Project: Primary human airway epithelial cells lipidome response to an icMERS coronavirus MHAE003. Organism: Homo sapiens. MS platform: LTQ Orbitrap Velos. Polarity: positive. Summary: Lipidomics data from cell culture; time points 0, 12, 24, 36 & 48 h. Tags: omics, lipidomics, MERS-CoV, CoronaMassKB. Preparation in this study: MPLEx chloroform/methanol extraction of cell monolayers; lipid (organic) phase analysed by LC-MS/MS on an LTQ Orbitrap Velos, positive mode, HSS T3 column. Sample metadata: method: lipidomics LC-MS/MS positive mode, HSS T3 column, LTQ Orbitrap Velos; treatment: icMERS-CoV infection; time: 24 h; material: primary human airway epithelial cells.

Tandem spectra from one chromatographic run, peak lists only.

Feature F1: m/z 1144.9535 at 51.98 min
m/z, rel_int %
321.3247, 54.6
341.8141, 26.6
542.7145, 36.9
560.5057, 29.5
658.9910, 30.5
717.7116, 36.3
741.2704, 32.2
758.9302, 28.4
843.0625, 28.4
861.0282, 33.2
959.1196, 34.0
1006.1417, 34.3
1070.9575, 36.2
1127.1851, 100.0

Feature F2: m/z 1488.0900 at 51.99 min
m/z, rel_int %
706.7156, 78.7
707.6993, 5.9
720.8293, 11.3
730.7111, 12.5
731.7556, 14.4
756.8094, 13.9
757.8115, 17.2
781.9115, 4.6
782.8119, 100.0
796.8507, 13.1
889.8199, 6.3
965.9019, 6.4
1429.4307, 5.7

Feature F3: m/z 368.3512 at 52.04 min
m/z, rel_int %
95.0856, 2.3
97.1012, 3.1
100.0757, 41.8
102.0914, 15.2
111.1167, 1.7
368.3557, 100.0

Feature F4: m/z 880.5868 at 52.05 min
m/z, rel_int %
227.2745, 67.4
309.3616, 100.0
556.7857, 21.1
575.8113, 18.6
601.8782, 42.3
629.8944, 17.3
768.7964, 14.4
821.8359, 14.1
822.9231, 21.5
828.0286, 13.2
843.8717, 13.1
848.8993, 20.8
863.0331, 29.1
863.9796, 17.1

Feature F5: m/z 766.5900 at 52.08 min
m/z, rel_int %
95.0862, 7.1
129.0546, 10.5
146.9818, 58.4
184.0732, 100.0
227.8313, 6.1
307.7631, 5.9
488.2429, 5.9
561.4890, 16.8
583.4684, 42.3
619.8150, 5.4
620.4035, 6.5
675.3495, 6.4
707.4743, 10.3
728.9086, 6.0

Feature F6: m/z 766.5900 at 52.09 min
m/z, rel_int %
184.2012, 9.7
579.7394, 7.0
580.7485, 4.1
581.7166, 11.6
583.7190, 14.2
625.7542, 28.1
706.9409, 6.4
707.7546, 100.0
708.7898, 94.1
721.8458, 5.1
748.8010, 15.6
749.6880, 13.3

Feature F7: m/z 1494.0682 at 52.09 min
m/z, rel_int %
706.8186, 81.9
707.8916, 61.6
708.8405, 39.8
710.0811, 16.7
720.8699, 16.1
722.8247, 13.1
786.0033, 20.5
786.9348, 64.0
787.9004, 73.1
788.9020, 100.0
800.9122, 15.3
1102.6660, 16.9
1254.2113, 17.3
1434.9734, 17.7

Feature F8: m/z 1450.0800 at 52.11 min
m/z, rel_int %
706.7469, 95.3
720.7524, 15.3
744.7551, 100.0
758.7844, 16.8
889.9741, 4.7
927.8458, 6.2
1391.4700, 4.7

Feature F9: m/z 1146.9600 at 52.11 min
m/z, rel_int %
354.6989, 45.1
535.4622, 50.2
627.7292, 45.8
706.7831, 100.0
707.9374, 73.4
882.2262, 84.2
987.7589, 47.5
1034.3296, 66.9
1035.2225, 78.4
1099.5499, 36.5
1101.0667, 39.8
1104.2393, 69.6
1119.4709, 46.4
1130.0612, 56.6

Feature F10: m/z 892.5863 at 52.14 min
m/z, rel_int %
599.7250, 40.3
706.7948, 47.2
707.9473, 47.1
709.9626, 31.0
720.7491, 25.5
724.7755, 34.6
756.8054, 28.9
816.8937, 24.2
832.7313, 32.2
839.5524, 24.6
860.8263, 24.8
874.2352, 34.5
875.0629, 100.0
875.9409, 85.1

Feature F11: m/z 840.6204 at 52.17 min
m/z, rel_int %
184.1196, 34.0
653.7996, 7.9
654.7059, 17.2
655.7612, 100.0
707.7889, 15.2
708.8661, 29.8
709.8330, 64.6
728.7914, 10.3
780.8531, 5.3
782.6992, 29.2
808.8127, 5.6
822.9480, 27.5
823.8578, 7.7

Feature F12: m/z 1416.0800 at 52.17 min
m/z, rel_int %
184.0731, 100.0
185.0767, 21.5
186.0773, 10.5

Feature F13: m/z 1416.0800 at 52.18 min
m/z, rel_int %
706.7825, 43.2
707.7791, 98.8
708.7638, 100.0
709.7657, 51.1
710.7524, 7.2
720.7709, 5.8
721.7782, 14.3
722.7504, 14.9
723.7831, 9.3
890.9396, 4.9
891.8590, 6.4
892.9480, 4.8
1356.4934, 6.3

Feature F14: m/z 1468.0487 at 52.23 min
m/z, rel_int %
706.7837, 78.8
707.7809, 65.9
708.8284, 19.7
709.8630, 10.3
720.9081, 12.2
721.8208, 9.2
758.9294, 12.2
759.8838, 12.0
760.8857, 68.6
761.8344, 86.3
762.9233, 100.0
775.9213, 10.8
776.8916, 10.8
889.8668, 8.8

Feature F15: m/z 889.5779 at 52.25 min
m/z, rel_int %
607.3448, 4.2
627.8807, 4.0
629.8638, 26.7
705.0282, 6.3
706.8083, 100.0
748.6776, 6.8
757.9578, 13.0
758.8895, 24.5
829.4904, 4.6
831.9138, 5.7
857.9182, 6.6
868.1228, 7.2
871.2612, 5.1
871.9735, 16.9

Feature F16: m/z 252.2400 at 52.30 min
m/z, rel_int %
138.1436, 100.0
153.1823, 93.7
153.8652, 12.5

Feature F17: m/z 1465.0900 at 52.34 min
m/z, rel_int %
706.7550, 60.0
707.7535, 83.9
708.7384, 53.3
709.8197, 8.3
720.7823, 7.7
721.7963, 13.8
722.7903, 9.2
756.7812, 51.8
757.7916, 100.0
758.7759, 76.6
759.7643, 11.0
771.8119, 14.5
772.8113, 12.4
1405.3730, 9.1

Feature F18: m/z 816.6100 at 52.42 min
m/z, rel_int %
184.1210, 52.1
561.6957, 5.6
629.7419, 13.7
630.8127, 16.7
631.7507, 100.0
731.7172, 9.2
798.8927, 10.1

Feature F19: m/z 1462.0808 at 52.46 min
m/z, rel_int %
706.7416, 69.7
720.7883, 11.6
730.8655, 7.7
732.7899, 7.9
756.7692, 100.0
770.7817, 13.0
889.8198, 5.6
939.8258, 6.1
1403.3560, 5.9

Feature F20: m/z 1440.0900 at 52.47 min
m/z, rel_int %
706.7777, 77.5
707.7542, 84.2
708.7644, 19.3
720.7748, 10.7
721.7771, 12.9
732.7600, 81.1
733.7593, 100.0
734.7754, 21.5
746.8187, 12.1
747.8171, 13.9
889.8267, 5.0
890.8837, 5.4
916.8727, 7.3
1380.4064, 9.4

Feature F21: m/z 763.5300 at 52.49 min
m/z, rel_int %
184.0730, 100.0
185.0766, 12.4
578.5206, 23.5

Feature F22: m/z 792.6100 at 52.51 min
m/z, rel_int %
184.0920, 16.7
522.6525, 9.5
604.9555, 8.2
605.7745, 38.8
606.7685, 23.3
607.8104, 100.0
609.4988, 10.1
634.7201, 14.2
647.7311, 8.7
651.7581, 15.2
707.9205, 9.5
733.7128, 28.5
734.9171, 17.5
774.9154, 70.3

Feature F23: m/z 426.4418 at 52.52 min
m/z, rel_int %
300.3264, 5.2
354.3712, 4.3
366.3719, 10.4
370.4016, 4.1
396.4186, 13.5
398.4341, 4.6
408.4192, 100.0

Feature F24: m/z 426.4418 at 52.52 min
m/z, rel_int %
296.9048, 26.4
328.6952, 39.1
340.3746, 12.4
356.6866, 9.2
369.8865, 24.1
382.4329, 20.4
384.4333, 59.5
391.6723, 100.0
395.3290, 10.8
400.2056, 10.2
407.7153, 60.1

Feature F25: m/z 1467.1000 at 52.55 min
m/z, rel_int %
732.7883, 55.2
733.7593, 100.0
734.7400, 72.6
735.7361, 12.8
746.8265, 5.7
747.8009, 11.0
748.7859, 10.6
916.8322, 6.1
917.9760, 4.7
1407.2805, 6.8

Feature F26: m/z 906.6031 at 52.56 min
m/z, rel_int %
287.2280, 18.7
324.2366, 15.2
429.2725, 13.1
583.7220, 14.6
613.8400, 13.8
629.7576, 13.4
646.6655, 16.8
738.7322, 12.6
794.9210, 12.7
808.7961, 11.4
825.8661, 14.7
888.3044, 30.2
888.9067, 100.0
889.8502, 18.5

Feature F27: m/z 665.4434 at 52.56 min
m/z, rel_int %
109.1116, 4.1
184.0729, 100.0
185.0773, 10.6
252.0620, 4.1
254.8543, 4.1
490.4258, 4.6
496.2742, 6.6
497.2701, 5.6
553.5735, 4.0
622.1130, 4.6

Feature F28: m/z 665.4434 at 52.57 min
m/z, rel_int %
184.1547, 45.4
522.7510, 8.4
553.5901, 8.3
601.7214, 8.6
605.1245, 8.4
605.8700, 12.6
606.7967, 8.6
607.9473, 25.1
608.7676, 31.8
609.6598, 100.0
629.7239, 9.0
646.8107, 45.5
647.7621, 85.0
648.7402, 13.5

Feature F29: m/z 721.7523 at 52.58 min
m/z, rel_int %
184.0730, 100.0
185.0765, 13.7
186.0772, 7.1
368.3875, 14.7
538.4821, 4.3

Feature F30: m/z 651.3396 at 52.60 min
m/z, rel_int %
322.2120, 35.6
593.6773, 5.1
594.6673, 15.9
595.5867, 20.7
632.6976, 11.2
633.7969, 33.9
634.5374, 100.0

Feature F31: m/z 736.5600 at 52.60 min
m/z, rel_int %
184.0732, 100.0
185.0769, 44.2
186.0775, 45.4
187.0808, 12.1

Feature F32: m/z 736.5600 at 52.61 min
m/z, rel_int %
184.1348, 100.0
185.1260, 44.2
186.1166, 52.5
187.1790, 11.8
595.6512, 11.5
693.7107, 6.3

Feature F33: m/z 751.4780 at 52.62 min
m/z, rel_int %
184.2289, 5.3
610.6682, 4.0
624.6779, 4.3
647.6364, 92.2
691.7112, 4.1
692.8182, 6.8
705.6324, 100.0
733.9260, 8.2

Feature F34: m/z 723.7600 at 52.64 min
m/z, rel_int %
184.1904, 100.0
185.2205, 15.8
363.4083, 25.4
518.6935, 6.6
582.7471, 7.4
622.7037, 7.1
625.8262, 9.8
649.6600, 14.6
663.8169, 12.0
667.8905, 18.0
678.7148, 33.7
705.0204, 10.2
705.9104, 52.5
706.8450, 20.5

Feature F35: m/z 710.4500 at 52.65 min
m/z, rel_int %
140.1049, 4.3
153.8210, 4.7
184.0732, 100.0
185.0767, 42.0
186.0773, 42.6
187.0811, 8.3
340.2392, 4.0
467.7341, 4.9
529.0599, 4.8
593.7404, 5.7
631.1891, 4.8

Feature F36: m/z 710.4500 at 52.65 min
m/z, rel_int %
184.1787, 100.0
185.2133, 53.0
186.2357, 46.5
187.2310, 10.1
498.6625, 5.1
610.6205, 6.0
646.8444, 4.8
647.6763, 14.3
649.7551, 7.4
650.7716, 9.4
653.6912, 10.3
654.6897, 15.3
692.0092, 20.2
692.6998, 13.9

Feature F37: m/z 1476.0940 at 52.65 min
m/z, rel_int %
706.8025, 6.5
732.7902, 100.0
743.9694, 4.6
744.8105, 97.5
746.8168, 16.3
758.8279, 14.0
770.8460, 5.4
915.9277, 6.2
927.8744, 6.2
1417.3368, 7.1

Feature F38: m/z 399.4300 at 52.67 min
m/z, rel_int %
129.0070, 8.9
171.1715, 10.9
189.2150, 6.8
199.1921, 19.1
203.1669, 11.6
253.2574, 7.6
255.3109, 47.5
273.2853, 19.4
299.2129, 100.0
311.3885, 11.4
343.3952, 30.9
353.4304, 14.8
363.3911, 9.4
381.4411, 82.4

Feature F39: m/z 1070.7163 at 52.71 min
m/z, rel_int %
566.7958, 15.7
584.7761, 100.0
746.8896, 26.0
757.7831, 6.8
908.8848, 41.7
1052.9667, 8.9

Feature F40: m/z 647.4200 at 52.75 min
m/z, rel_int %
479.2342, 12.9
535.2964, 80.5
591.3589, 100.0
647.4211, 59.3

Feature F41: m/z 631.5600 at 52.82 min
m/z, rel_int %
201.2592, 13.5
215.2391, 11.2
273.2695, 28.5
519.7006, 12.8
538.8240, 7.9
539.8659, 15.8
556.8251, 10.4
557.8325, 25.8
573.8145, 15.5
574.8807, 11.1
575.7346, 32.0
612.8046, 16.7
613.8613, 100.0

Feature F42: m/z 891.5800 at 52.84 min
m/z, rel_int %
345.3500, 5.1
607.1205, 6.6
629.9339, 17.4
630.8871, 11.5
631.7794, 100.0
706.9021, 8.6
779.9733, 5.9
815.8840, 9.0
831.8179, 5.5
833.9890, 9.1
859.1407, 6.1
859.9136, 26.6
873.1465, 20.5
874.0129, 33.4

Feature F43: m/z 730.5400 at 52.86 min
m/z, rel_int %
184.1232, 100.0
184.8135, 17.3
670.7019, 6.3
711.8822, 5.7
712.8569, 4.4

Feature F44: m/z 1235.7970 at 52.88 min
m/z, rel_int %
275.0311, 17.1
392.6683, 22.2
464.8901, 19.3
733.0380, 25.7
782.2841, 24.1
814.7584, 35.5
925.0981, 40.4
1015.7234, 19.9
1117.4739, 24.3
1123.1057, 54.5
1134.9253, 26.5
1218.4082, 100.0
1221.3091, 27.5
1223.8499, 22.7

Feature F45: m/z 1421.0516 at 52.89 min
m/z, rel_int %
688.7808, 75.3
689.7700, 24.4
690.7330, 4.4
702.9050, 13.4
706.7960, 7.8
732.8873, 100.0
733.8748, 36.1
734.7344, 7.4
746.7274, 6.6
757.8893, 4.6
872.0225, 5.3
886.8585, 5.3
915.9885, 6.3

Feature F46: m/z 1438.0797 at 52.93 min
m/z, rel_int %
705.8513, 9.0
706.7789, 84.0
720.8486, 11.1
732.7912, 100.0
733.7875, 6.5
746.7980, 14.2
889.9325, 4.7
915.8892, 13.9
916.9124, 4.6
1379.4047, 4.7

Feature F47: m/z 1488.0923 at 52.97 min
m/z, rel_int %
571.6620, 4.2
695.7255, 4.4
732.7609, 90.3
746.8618, 12.6
754.8537, 15.8
755.8260, 24.1
756.7692, 100.0
770.8048, 13.6
782.8363, 5.8
915.9373, 4.9
939.8575, 6.4
1429.3683, 6.2

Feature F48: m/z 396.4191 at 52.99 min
m/z, rel_int %
326.7085, 6.1
328.8051, 4.3
360.6641, 9.3
368.6586, 100.0
377.6966, 4.3

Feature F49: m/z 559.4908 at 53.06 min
m/z, rel_int %
405.4914, 11.7
447.4839, 100.0
544.6161, 9.3

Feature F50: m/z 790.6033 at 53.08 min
m/z, rel_int %
184.1533, 4.3
603.8536, 6.5
604.7795, 11.5
605.7599, 70.2
732.8099, 100.0

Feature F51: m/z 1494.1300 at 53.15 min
m/z, rel_int %
732.7517, 34.5
733.7792, 91.6
734.7650, 90.3
735.7655, 41.3
747.7920, 12.4
748.8071, 14.2
749.7994, 8.4
758.7883, 39.1
759.8027, 93.3
760.7988, 100.0
761.7778, 55.5
773.8107, 13.2
774.8201, 14.4
1434.4998, 13.3

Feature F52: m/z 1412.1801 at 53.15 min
m/z, rel_int %
705.9069, 80.4
706.8435, 100.0
707.8085, 26.6
721.0068, 5.0
888.9259, 37.6
889.9407, 61.8
890.9468, 19.8

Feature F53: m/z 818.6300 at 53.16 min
m/z, rel_int %
184.1184, 37.2
518.4716, 16.0
520.6813, 10.1
522.6392, 13.9
631.7744, 23.9
632.8894, 19.6
633.9165, 67.2
677.6683, 12.0
732.8700, 24.1
733.7931, 100.0
759.2073, 15.7
759.9264, 21.0
760.9453, 27.5
800.9178, 49.5

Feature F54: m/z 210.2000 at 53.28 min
m/z, rel_int %
138.1653, 100.0

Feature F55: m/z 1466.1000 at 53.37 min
m/z, rel_int %
706.8231, 7.1
732.8663, 85.3
733.8264, 100.0
734.7808, 19.8
746.8485, 12.8
747.8333, 16.8
758.8545, 6.2
759.8050, 11.2
760.8158, 4.8
915.8685, 5.1
916.8896, 7.1
942.9641, 7.4
943.9215, 6.8
1406.3171, 4.6

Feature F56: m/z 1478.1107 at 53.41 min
m/z, rel_int %
720.7521, 84.1
732.7849, 6.0
734.8909, 12.1
745.8525, 4.6
746.8102, 5.2
758.7849, 100.0
759.7484, 6.2
772.7546, 15.2
903.8640, 5.5
941.8529, 6.3
1419.4019, 5.6

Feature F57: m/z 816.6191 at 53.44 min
m/z, rel_int %
184.1601, 30.6
629.8083, 10.8
630.9123, 21.4
631.8212, 100.0
758.9156, 31.0
798.9829, 6.6

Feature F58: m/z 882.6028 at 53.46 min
m/z, rel_int %
308.1660, 65.8
504.5749, 8.6
553.6634, 11.6
561.7616, 14.3
600.6637, 14.5
613.8605, 9.2
628.4083, 7.8
642.8375, 13.8
696.7941, 100.0
743.0173, 8.2
822.8245, 23.1
840.0256, 9.9
850.8424, 16.4
864.8188, 40.5

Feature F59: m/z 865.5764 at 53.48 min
m/z, rel_int %
605.7733, 5.2
732.9034, 17.9
733.8009, 39.9
734.7682, 100.0
735.4016, 7.2
847.6483, 5.2

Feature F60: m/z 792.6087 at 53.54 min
m/z, rel_int %
184.1243, 100.0
774.8916, 16.3

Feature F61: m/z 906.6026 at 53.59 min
m/z, rel_int %
277.2348, 48.8
448.0263, 27.9
629.6835, 100.0
633.7378, 42.1
647.1862, 57.2
662.7927, 53.8
682.1682, 28.6
712.9274, 45.7
749.7096, 27.7
800.9692, 32.8
826.0453, 26.7
860.8948, 36.2
889.9250, 30.8
898.4510, 36.0

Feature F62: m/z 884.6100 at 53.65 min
m/z, rel_int %
559.5585, 21.9
561.7991, 29.7
575.8515, 23.3
587.7861, 20.5
690.7983, 59.6
699.8649, 30.7
771.9343, 41.0
824.9460, 23.3
825.8911, 46.8
826.9869, 81.1
848.9163, 31.7
866.4264, 28.0
867.2306, 100.0
868.1447, 29.2

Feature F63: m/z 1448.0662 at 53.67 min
m/z, rel_int %
690.7579, 20.2
691.9009, 11.1
705.8983, 8.7
716.8497, 91.6
717.8222, 61.1
730.9319, 14.8
731.9042, 7.0
732.8105, 100.0
733.8870, 35.1
746.8969, 14.7
758.8088, 30.3
759.8889, 39.5
915.9293, 66.2
917.0836, 9.1

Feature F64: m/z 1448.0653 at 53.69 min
m/z, rel_int %
690.9043, 21.2
714.8669, 11.6
715.8188, 16.6
716.7603, 82.1
730.7349, 13.3
732.7474, 69.5
733.8902, 14.6
734.6630, 8.4
742.7662, 9.5
746.8034, 12.6
758.7796, 100.0
1384.2750, 7.7
1389.3776, 8.8
1445.1406, 32.3

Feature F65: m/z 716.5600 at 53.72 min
m/z, rel_int %
184.1676, 100.0
574.7463, 16.6
575.7151, 29.9
698.8190, 4.0

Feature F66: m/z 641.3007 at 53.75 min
m/z, rel_int %
267.3318, 43.5
340.1441, 22.3
622.9922, 6.8
624.3747, 100.0

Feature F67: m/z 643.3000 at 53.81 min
m/z, rel_int %
340.2477, 6.7
341.2097, 5.0
342.1917, 17.6
624.5734, 6.9
625.8928, 49.1
626.5111, 100.0

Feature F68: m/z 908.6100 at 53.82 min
m/z, rel_int %
390.4170, 27.6
429.2472, 5.9
581.7592, 6.5
584.9382, 74.7
603.8502, 7.1
615.8745, 11.0
629.9152, 5.8
648.9360, 5.6
721.9904, 6.7
722.7216, 100.0
723.8990, 12.6
732.7939, 6.1
891.0411, 19.2
891.9940, 7.8

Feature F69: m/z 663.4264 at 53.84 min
m/z, rel_int %
184.0719, 6.0
307.2632, 17.3
308.2666, 13.6
309.2785, 7.8
439.2058, 7.7
495.2654, 100.0
522.5238, 89.0
550.3142, 6.4
551.3281, 94.7
606.3647, 6.2
607.3926, 47.7

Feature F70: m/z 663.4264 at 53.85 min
m/z, rel_int %
307.3831, 7.5
522.7379, 34.1
551.4654, 10.2
606.6457, 18.5
607.6182, 100.0
645.7145, 7.9

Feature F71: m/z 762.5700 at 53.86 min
m/z, rel_int %
184.0731, 100.0
185.0768, 20.2
186.0773, 21.0
187.0811, 4.9

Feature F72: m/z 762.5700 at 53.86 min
m/z, rel_int %
184.1586, 100.0
185.2100, 30.3
186.1355, 25.2
187.1324, 6.2
577.7173, 88.2
621.7808, 6.7
744.9147, 4.2

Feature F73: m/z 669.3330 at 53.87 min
m/z, rel_int %
544.6691, 9.5
545.6636, 10.7
552.7311, 8.9
557.6698, 17.2
571.6814, 22.2
609.7691, 9.7
610.7550, 8.7
611.7831, 14.8
612.6889, 26.4
613.6817, 88.1
633.9374, 9.6
650.8568, 82.2
651.8100, 100.0
652.6052, 29.8

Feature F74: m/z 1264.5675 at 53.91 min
m/z, rel_int %
353.0082, 38.6
557.4257, 48.0
646.3212, 36.2
706.7903, 38.5
758.8934, 54.3
759.8912, 60.4
863.4049, 43.6
1090.0942, 40.3
1151.5348, 48.0
1152.3026, 100.0
1153.4684, 73.5
1204.4755, 44.9
1223.0431, 41.8
1246.4742, 51.3

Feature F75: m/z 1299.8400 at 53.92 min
m/z, rel_int %
540.8154, 5.1
541.7733, 13.7
732.7886, 17.3
758.8075, 99.4
759.8075, 100.0
760.8096, 36.9
1208.8491, 7.2

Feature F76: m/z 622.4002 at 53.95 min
m/z, rel_int %
509.3690, 4.2
510.5203, 6.2
562.6764, 4.4
564.7739, 10.5
565.6244, 13.3
566.5017, 100.0
577.7852, 6.5
586.8719, 4.4
587.7906, 5.0
604.0631, 7.3
604.7499, 66.4
605.6689, 10.1

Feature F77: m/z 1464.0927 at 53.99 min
m/z, rel_int %
705.8323, 7.2
706.7794, 47.7
707.7672, 16.1
720.7881, 6.8
732.7885, 100.0
733.7906, 31.8
746.8370, 13.1
747.9200, 6.2
758.7903, 61.6
759.8091, 30.1
772.8121, 9.0
915.9211, 5.6
941.9202, 11.3
942.8756, 11.9

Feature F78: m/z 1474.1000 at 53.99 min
m/z, rel_int %
714.8057, 49.1
715.7922, 69.1
716.7799, 65.5
728.7081, 6.5
729.8156, 9.7
730.8102, 6.9
742.9088, 10.3
758.7657, 100.0
759.8855, 80.3
760.8637, 17.1
772.8741, 11.4
773.9263, 14.2
941.9755, 6.1
1414.5612, 5.7

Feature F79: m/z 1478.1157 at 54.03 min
m/z, rel_int %
720.8008, 79.4
721.7986, 84.1
722.7426, 15.8
734.8146, 11.7
735.7798, 13.3
758.8251, 83.1
759.8075, 100.0
760.7939, 26.0
772.8231, 11.8
773.8146, 16.4
904.8763, 5.8
941.9163, 4.6
942.9182, 5.7
1420.5466, 7.1

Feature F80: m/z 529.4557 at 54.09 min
m/z, rel_int %
217.2162, 10.4
247.2880, 5.0
299.3502, 5.8
427.6541, 10.1
454.9566, 9.0
466.7781, 9.5
472.6905, 5.6
483.7854, 5.4
488.1244, 5.6
493.6944, 11.6
501.7870, 5.9
510.6917, 27.2
511.6241, 100.0
512.4854, 12.5

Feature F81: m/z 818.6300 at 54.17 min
m/z, rel_int %
184.1466, 100.0
184.8499, 13.4
605.7961, 6.9
606.9221, 8.5
631.8627, 11.5
632.8690, 10.7
633.8200, 59.0
677.6938, 4.8
759.9681, 9.7
760.9568, 15.1
800.8732, 28.2

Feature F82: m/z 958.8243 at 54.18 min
m/z, rel_int %
605.7673, 10.9
620.6862, 8.5
673.8855, 10.2
756.8495, 56.5
757.7968, 100.0
758.7622, 15.5
760.8589, 12.9
772.7614, 12.7
785.8138, 9.8
846.3314, 9.1
899.8663, 10.8
900.9496, 10.3
940.8395, 58.2
941.9030, 9.8

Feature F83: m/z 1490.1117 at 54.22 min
m/z, rel_int %
732.7883, 100.0
746.7811, 17.7
758.8146, 99.3
772.8442, 15.6
915.8608, 5.9
941.8877, 5.0
1431.5024, 6.8

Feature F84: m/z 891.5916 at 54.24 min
m/z, rel_int %
631.7438, 17.4
758.8297, 7.0
759.8413, 29.9
760.8132, 100.0
873.9664, 5.1

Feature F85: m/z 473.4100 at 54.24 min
m/z, rel_int %
135.0226, 23.9
136.0959, 10.1
137.0352, 4.1
177.2208, 6.5
247.2138, 15.8
248.1878, 19.0
249.2081, 16.7
358.7405, 6.5
360.4100, 66.6
361.3795, 100.0
417.3877, 31.2
454.5488, 33.0
455.5493, 23.4
456.3304, 5.4

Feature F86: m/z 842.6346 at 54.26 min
m/z, rel_int %
184.1336, 10.0
655.8837, 15.0
656.8319, 20.6
657.7936, 100.0
784.8417, 16.9
824.9165, 13.9

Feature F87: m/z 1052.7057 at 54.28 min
m/z, rel_int %
133.9517, 5.5
139.1407, 6.0
260.0102, 5.9
269.2471, 100.0
273.8503, 7.1
281.2474, 13.7
297.2797, 13.7
309.2780, 76.8
340.9457, 5.9
389.4378, 5.9
670.8752, 5.6
797.5177, 5.5
847.8457, 5.9
995.5128, 6.7

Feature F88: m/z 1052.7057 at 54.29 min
m/z, rel_int %
269.3110, 11.7
548.7255, 27.3
566.7816, 10.8
710.9222, 4.9
728.9116, 4.6
872.9617, 13.1
890.7300, 16.9
1034.9927, 100.0
1036.0773, 4.1

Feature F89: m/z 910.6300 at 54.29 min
m/z, rel_int %
364.4237, 4.6
390.4477, 5.3
583.7230, 4.3
716.7397, 16.1
723.9719, 8.0
724.8064, 100.0
725.8101, 12.0
740.5602, 6.2
852.9353, 4.9
892.9607, 5.7

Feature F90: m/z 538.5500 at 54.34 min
m/z, rel_int %
482.4820, 8.1
505.2065, 12.5
519.7836, 6.0
520.9509, 100.0
521.6921, 96.8

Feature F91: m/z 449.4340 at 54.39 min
m/z, rel_int %
127.1560, 13.0
137.1188, 39.4
141.0665, 17.9
151.1878, 46.2
153.1481, 14.5
183.1442, 39.6
197.2226, 71.3
207.2582, 40.5
211.2476, 69.3
211.8748, 11.5
225.2863, 100.0
282.1442, 15.6
430.7700, 24.2
432.2305, 65.6
